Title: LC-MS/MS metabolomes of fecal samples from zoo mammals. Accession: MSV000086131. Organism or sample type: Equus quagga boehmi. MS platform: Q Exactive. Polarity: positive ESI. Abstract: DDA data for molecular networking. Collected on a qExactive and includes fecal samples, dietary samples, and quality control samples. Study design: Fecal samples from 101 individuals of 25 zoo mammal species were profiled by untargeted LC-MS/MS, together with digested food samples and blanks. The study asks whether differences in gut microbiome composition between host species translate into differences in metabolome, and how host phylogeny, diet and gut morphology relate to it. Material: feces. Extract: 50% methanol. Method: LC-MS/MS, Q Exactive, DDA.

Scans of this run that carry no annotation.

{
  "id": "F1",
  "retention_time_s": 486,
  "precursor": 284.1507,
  "ms2": [[77.0133, 2], [83.0864, 2], [184.8887, 36], [185.8895, 4], [221.1673, 3], [229.1225, 3], [231.1398, 9], [231.8979, 3], [233.1368, 4], [233.8997, 14], [243.1387, 33], [244.1474, 3], [245.1362, 13], [252.1435, 3], [254.1413, 100], [254.1671, 5], [261.8945, 4]]
}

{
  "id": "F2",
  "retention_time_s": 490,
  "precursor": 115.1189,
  "ms2": [[56.0498, 12], [58.0654, 100], [87.0916, 67]]
}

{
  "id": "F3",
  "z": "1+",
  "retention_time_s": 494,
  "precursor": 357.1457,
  "ms2": [[57.0181, 18], [58.0377, 17], [61.9506, 19], [113.0708, 100], [129.8307, 21], [144.8424, 21], [149.0235, 22], [255.2117, 29], [305.9521, 28], [357.1470, 37]]
}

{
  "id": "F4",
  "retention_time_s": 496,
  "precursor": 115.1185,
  "ms2": [[56.0498, 12], [58.0654, 100], [87.0917, 65]]
}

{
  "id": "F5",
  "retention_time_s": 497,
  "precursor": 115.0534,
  "ms2": [[56.0498, 12], [58.0654, 100], [87.0916, 64]]
}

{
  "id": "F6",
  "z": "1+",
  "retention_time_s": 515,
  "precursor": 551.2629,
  "ms2": [[393.2419, 5], [425.7509, 5], [523.2686, 37], [551.2642, 100]]
}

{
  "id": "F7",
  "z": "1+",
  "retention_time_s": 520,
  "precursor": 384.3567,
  "ms2": [[52.5670, 5], [56.2493, 5], [61.7355, 5], [87.3997, 6], [92.1845, 6], [97.6914, 6], [109.4819, 5], [115.0865, 100], [132.2340, 6], [270.2791, 83]]
}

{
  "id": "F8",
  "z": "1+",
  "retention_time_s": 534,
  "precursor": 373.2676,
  "ms2": [[62.9820, 68], [66.0080, 3], [90.9764, 3], [311.9441, 3], [353.2587, 3], [359.3457, 3], [373.2683, 100]]
}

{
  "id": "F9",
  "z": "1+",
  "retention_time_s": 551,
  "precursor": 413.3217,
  "ms2": [[77.9420, 1], [90.9769, 2], [109.0185, 1], [116.1485, 1], [371.1617, 22], [372.1655, 15], [413.3233, 100]]
}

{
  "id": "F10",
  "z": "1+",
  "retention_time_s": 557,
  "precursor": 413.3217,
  "ms2": [[107.9676, 2], [121.8667, 2], [129.1066, 2], [371.1626, 17], [372.1656, 11], [413.3234, 100]]
}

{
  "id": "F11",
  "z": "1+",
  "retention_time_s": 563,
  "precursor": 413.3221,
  "ms2": [[62.0324, 1], [62.8843, 2], [74.8888, 2], [90.9773, 1], [107.9669, 2], [212.1711, 2], [236.2987, 1], [371.1631, 20], [372.1668, 11], [413.3238, 100]]
}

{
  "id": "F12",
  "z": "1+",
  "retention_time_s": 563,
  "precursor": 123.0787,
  "ms2": [[54.0342, 1], [81.0448, 8], [82.0525, 100], [95.0603, 5], [111.8760, 1], [123.0794, 5]]
}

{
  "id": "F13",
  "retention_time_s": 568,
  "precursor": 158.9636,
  "ms2": [[66.0340, 3], [90.9766, 100], [96.9395, 3], [99.0801, 3], [109.8828, 3], [117.0916, 6], [118.0400, 4], [132.0556, 14]]
}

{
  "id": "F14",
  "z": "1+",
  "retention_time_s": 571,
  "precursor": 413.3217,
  "ms2": [[82.8679, 2], [88.8613, 2], [104.0536, 2], [128.0448, 2], [175.1197, 2], [274.9539, 2], [341.2947, 2], [371.1622, 19], [372.1675, 13], [377.6674, 2], [413.3235, 100]]
}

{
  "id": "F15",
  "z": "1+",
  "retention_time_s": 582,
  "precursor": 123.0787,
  "ms2": [[81.0447, 5], [82.0525, 100], [95.0602, 2], [123.0800, 5]]
}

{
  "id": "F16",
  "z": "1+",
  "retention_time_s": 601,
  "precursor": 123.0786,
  "ms2": [[54.0342, 1], [81.0448, 7], [82.0525, 100], [83.0605, 1], [95.0604, 3], [123.0803, 6]]
}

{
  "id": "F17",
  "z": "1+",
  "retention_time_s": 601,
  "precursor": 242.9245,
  "ms2": [[57.0702, 2], [66.9191, 2], [71.0856, 4], [81.9522, 2], [106.9504, 38], [160.0864, 2], [161.0820, 41], [172.8362, 2], [179.0927, 14], [202.1085, 100], [220.1192, 26]]
}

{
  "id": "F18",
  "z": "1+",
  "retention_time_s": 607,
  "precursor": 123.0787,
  "ms2": [[67.0830, 1], [81.0448, 2], [82.0525, 100], [123.0788, 7]]
}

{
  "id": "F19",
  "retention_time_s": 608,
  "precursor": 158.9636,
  "ms2": [[90.9766, 100], [132.0555, 2]]
}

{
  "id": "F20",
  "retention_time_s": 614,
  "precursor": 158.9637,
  "ms2": [[50.0660, 1], [74.9873, 2], [78.9885, 1], [81.0439, 2], [90.9766, 100], [116.0901, 2], [117.0916, 2], [118.0396, 2]]
}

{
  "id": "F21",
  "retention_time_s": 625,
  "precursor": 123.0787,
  "ms2": [[54.0341, 1], [81.0447, 4], [82.0525, 100], [95.0603, 2], [123.0789, 5]]
}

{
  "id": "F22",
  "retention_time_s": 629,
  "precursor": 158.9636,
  "ms2": [[66.0339, 3], [73.9386, 2], [87.0553, 2], [88.8697, 2], [90.9766, 100], [117.0910, 2], [118.0401, 7], [132.0558, 3], [136.0507, 3]]
}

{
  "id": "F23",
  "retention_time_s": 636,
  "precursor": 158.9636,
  "ms2": [[90.9766, 100], [108.1341, 1], [117.0922, 2], [118.0398, 3], [132.0562, 2]]
}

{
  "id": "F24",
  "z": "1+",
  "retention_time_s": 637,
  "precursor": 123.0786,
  "ms2": [[81.0447, 4], [82.0525, 100], [95.0605, 3]]
}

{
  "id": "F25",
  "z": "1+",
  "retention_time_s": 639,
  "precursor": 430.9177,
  "ms2": [[90.9766, 93], [158.9641, 100], [226.9513, 29]]
}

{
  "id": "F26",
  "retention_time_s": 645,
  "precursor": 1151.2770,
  "ms2": [[91.0572, 11], [267.2035, 5], [273.1257, 5], [299.0625, 8], [301.0592, 5], [318.6662, 5], [359.0272, 10], [361.0266, 7], [827.0305, 6], [1151.2798, 100]]
}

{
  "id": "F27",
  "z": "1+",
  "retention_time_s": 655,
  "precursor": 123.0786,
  "ms2": [[54.0341, 2], [81.0447, 4], [82.0525, 100], [83.0603, 1], [95.0602, 2], [123.0788, 5]]
}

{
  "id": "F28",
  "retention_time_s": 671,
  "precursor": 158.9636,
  "ms2": [[66.0341, 4], [75.0997, 2], [90.9766, 100], [116.0899, 2], [118.0399, 5], [132.0556, 5], [136.0507, 2]]
}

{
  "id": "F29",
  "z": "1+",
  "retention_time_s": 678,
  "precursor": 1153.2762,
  "ms2": [[91.0568, 7], [118.1234, 5], [124.1084, 7], [158.0718, 7], [158.9633, 8], [455.7782, 6], [590.5650, 7], [748.8422, 6], [901.5273, 7], [977.9056, 8], [1153.2827, 100]]
}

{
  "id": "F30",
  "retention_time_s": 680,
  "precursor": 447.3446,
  "ms2": [[52.9498, 3], [56.9463, 3], [57.0610, 2], [90.9766, 79], [92.1251, 3], [106.9506, 68], [107.9668, 54], [150.9296, 4], [158.9640, 100], [171.0184, 3], [174.9379, 41], [175.9541, 13], [221.8776, 3], [226.9517, 24], [242.9248, 13], [243.9421, 4], [309.8333, 3], [345.3352, 3]]
}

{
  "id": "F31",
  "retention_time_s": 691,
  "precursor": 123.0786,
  "ms2": [[54.0341, 1], [81.0447, 4], [82.0525, 100], [83.0603, 1], [95.0603, 2], [123.0788, 5]]
}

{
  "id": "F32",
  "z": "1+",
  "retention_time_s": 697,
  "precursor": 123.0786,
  "ms2": [[81.0448, 4], [82.0525, 100], [95.0606, 1], [123.0797, 6]]
}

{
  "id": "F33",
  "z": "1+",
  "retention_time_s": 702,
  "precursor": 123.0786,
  "ms2": [[81.0448, 4], [82.0525, 100], [83.0604, 1], [95.0603, 3], [123.0788, 5]]
}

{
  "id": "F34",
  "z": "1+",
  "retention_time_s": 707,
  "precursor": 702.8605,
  "ms2": [[90.9766, 15], [158.9641, 32], [226.9513, 100]]
}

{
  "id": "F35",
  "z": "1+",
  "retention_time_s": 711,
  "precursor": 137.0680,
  "ms2": [[91.0543, 26], [95.0603, 45], [109.0762, 40], [137.0688, 100]]
}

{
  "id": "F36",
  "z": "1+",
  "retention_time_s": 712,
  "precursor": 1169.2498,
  "ms2": [[90.9767, 12], [96.9661, 6], [158.9644, 25], [173.2186, 5], [174.9383, 11], [216.9227, 26], [226.9508, 100], [242.9248, 12], [294.1759, 6], [352.8953, 40], [362.9235, 7], [397.2765, 7], [420.8845, 12], [599.4760, 6], [721.3781, 7], [785.7624, 7], [839.6744, 8]]
}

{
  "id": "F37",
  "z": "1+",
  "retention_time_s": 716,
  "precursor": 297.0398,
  "ms2": [[85.0759, 3], [113.0708, 56], [171.0213, 50], [173.0005, 1], [186.0087, 1], [187.0161, 35], [189.0318, 28], [205.0267, 11], [212.0476, 9], [215.0109, 100], [228.0191, 14], [228.0421, 3], [229.0270, 1], [230.0355, 2], [233.0214, 52], [251.0350, 2], [256.0373, 14], [274.0245, 6]]
}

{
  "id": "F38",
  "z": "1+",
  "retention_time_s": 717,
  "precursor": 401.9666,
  "ms2": [[113.0709, 20], [120.0032, 2], [171.0213, 21], [187.0163, 16], [189.0319, 14], [205.0271, 4], [212.0477, 5], [215.0111, 100], [228.0428, 1], [233.0217, 57], [254.8885, 1], [256.0375, 17], [264.8727, 9], [282.8835, 5], [283.2626, 3], [304.9522, 2]]
}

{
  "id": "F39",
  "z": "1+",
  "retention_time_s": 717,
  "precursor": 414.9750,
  "ms2": [[90.9765, 16], [99.0553, 1], [113.0709, 100], [114.0791, 2], [115.0866, 5], [137.0685, 18], [158.9641, 2], [171.0215, 5], [186.0086, 6], [187.0163, 68], [189.0323, 2], [204.0184, 2], [205.0270, 23], [215.0112, 53], [216.0193, 2], [227.0107, 1], [228.0209, 1], [228.0429, 7], [229.0258, 2], [233.0219, 23], [256.0374, 8], [269.9324, 1], [286.2215, 1], [287.9489, 22], [301.9286, 7], [301.9632, 2], [305.9590, 2], [314.9369, 2], [315.9438, 7], [331.9404, 8], [335.9719, 2], [345.9547, 20], [359.9337, 38], [360.9382, 1], [363.9649, 74], [386.9821, 2]]
}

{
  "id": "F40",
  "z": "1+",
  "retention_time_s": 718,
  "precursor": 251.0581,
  "ms2": [[56.0498, 1], [72.9372, 2], [99.0553, 2], [113.0709, 100], [113.9638, 2], [145.9897, 4], [157.0059, 1], [169.0264, 9], [170.9850, 7], [173.0007, 20], [185.0207, 8], [186.9276, 1], [187.0162, 7], [187.0367, 7], [188.9954, 4], [191.0112, 9], [200.9954, 10], [203.0313, 2], [205.0262, 1], [210.0322, 7], [210.0520, 2], [212.0114, 1], [214.0275, 1], [217.9981, 1]]
}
